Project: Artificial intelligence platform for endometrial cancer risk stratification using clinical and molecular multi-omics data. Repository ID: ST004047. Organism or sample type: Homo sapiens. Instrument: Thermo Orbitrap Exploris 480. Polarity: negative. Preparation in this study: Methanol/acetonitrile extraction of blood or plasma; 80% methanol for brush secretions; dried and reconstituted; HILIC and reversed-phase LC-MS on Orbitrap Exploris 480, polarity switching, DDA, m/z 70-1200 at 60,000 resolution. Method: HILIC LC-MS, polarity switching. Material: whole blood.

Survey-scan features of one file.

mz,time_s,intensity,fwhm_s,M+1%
698.500,411,1.9e6,4,-
967.967,411,1.8e6,6,-
614.990,411,1.2e6,5,-
79.561,411,1.2e6,14,-
308.031,411,1.2e6,3,-
771.025,411,1.1e6,6,-
441.048,412,6.3e6,10,21
914.987,412,3.9e6,13,-
874.486,412,2.8e6,13,-
305.005,412,2.2e6,5,-
131.083,412,2.0e6,7,-
696.992,412,2.0e6,5,-
615.995,412,1.9e6,13,-
860.996,412,1.9e6,15,-
840.971,412,1.9e6,4,-
368.986,412,1.8e6,4,-
718.047,412,1.8e6,12,-
472.037,412,1.4e6,17,-
956.490,412,1.3e6,11,-
502.101,412,1.2e6,5,-
487.003,412,1.0e6,10,-
800.049,412,9.0e5,10,-
420.098,412,8.8e5,6,-
306.015,412,8.4e5,12,-
117.259,412,6.3e5,12,-
127.001,412,6.5e6,28,-
926.967,412,5.7e6,15,-
359.045,412,5.7e6,24,16
750.980,412,3.5e6,15,-
799.969,412,2.0e6,3,-
305.042,412,1.7e6,14,-
421.052,412,1.5e6,7,-
863.004,412,1.4e6,5,-
239.077,412,9.9e5,7,-
209.005,413,1.8e6,16,-
278.045,413,1.6e6,11,-
242.080,414,1.6e6,8,-
806.986,414,1.5e6,7,59
877.012,414,1.3e6,4,-
918.013,414,1.3e6,4,-
1000.015,414,1.3e6,5,-
724.984,414,1.2e6,8,-
991.059,414,6.0e6,6,70
1097.023,414,4.7e6,6,45
1073.063,414,3.5e6,4,-
761.024,414,3.2e6,6,48
1179.027,414,2.6e6,6,-
843.027,414,2.1e6,6,44
529.038,414,1.4e6,6,-
929.991,414,8.6e5,6,-
141.032,414,8.4e5,18,-
283.029,415,5.6e6,5,25
365.032,415,5.6e6,5,19
73.673,415,3.1e6,5,-
1021.071,415,2.8e6,4,48
1103.072,415,1.9e6,4,-
440.999,415,1.7e6,5,-
269.063,415,1.5e6,6,-
925.030,415,1.3e6,5,-
888.989,415,1.2e6,11,-
1181.033,415,1.1e6,5,-
521.035,415,1.0e6,5,-
214.049,415,1.0e6,5,-
1075.066,415,9.2e5,4,-
713.003,415,8.8e5,5,-
765.985,415,8.5e5,5,-
73.784,415,7.5e5,5,-
775.062,416,7.7e6,5,62
857.065,416,7.5e6,5,48
89.024,416,7.4e6,5,-
1015.020,416,6.6e6,7,40
939.068,416,4.5e6,5,57
679.021,416,4.4e6,6,40
597.018,416,3.7e6,6,33
1045.034,416,2.2e6,3,56
357.029,416,2.0e6,4,-
267.047,416,1.6e6,4,-
965.026,416,9.7e5,3,-
635.068,416,7.7e5,5,-
613.079,416,7.6e5,5,-
257.052,416,5.8e5,11,-
671.077,416,4.3e6,5,48
433.012,416,4.2e6,5,35
351.009,416,3.3e6,5,-
353.045,416,2.8e6,5,-
687.009,416,2.4e6,6,56
157.022,416,2.2e6,5,-
963.029,416,1.9e6,4,-
403.022,416,1.7e6,5,-
703.038,416,1.4e6,5,-
309.056,416,1.3e6,5,-
627.113,416,1.1e6,3,-
847.989,416,1.1e6,5,-
621.035,416,1.0e6,4,-
567.030,416,8.4e5,5,-
515.015,417,4.4e6,5,21
934.020,417,3.9e6,6,64
649.095,417,3.3e6,5,36
289.029,417,3.0e6,5,-
241.068,417,1.8e6,6,-
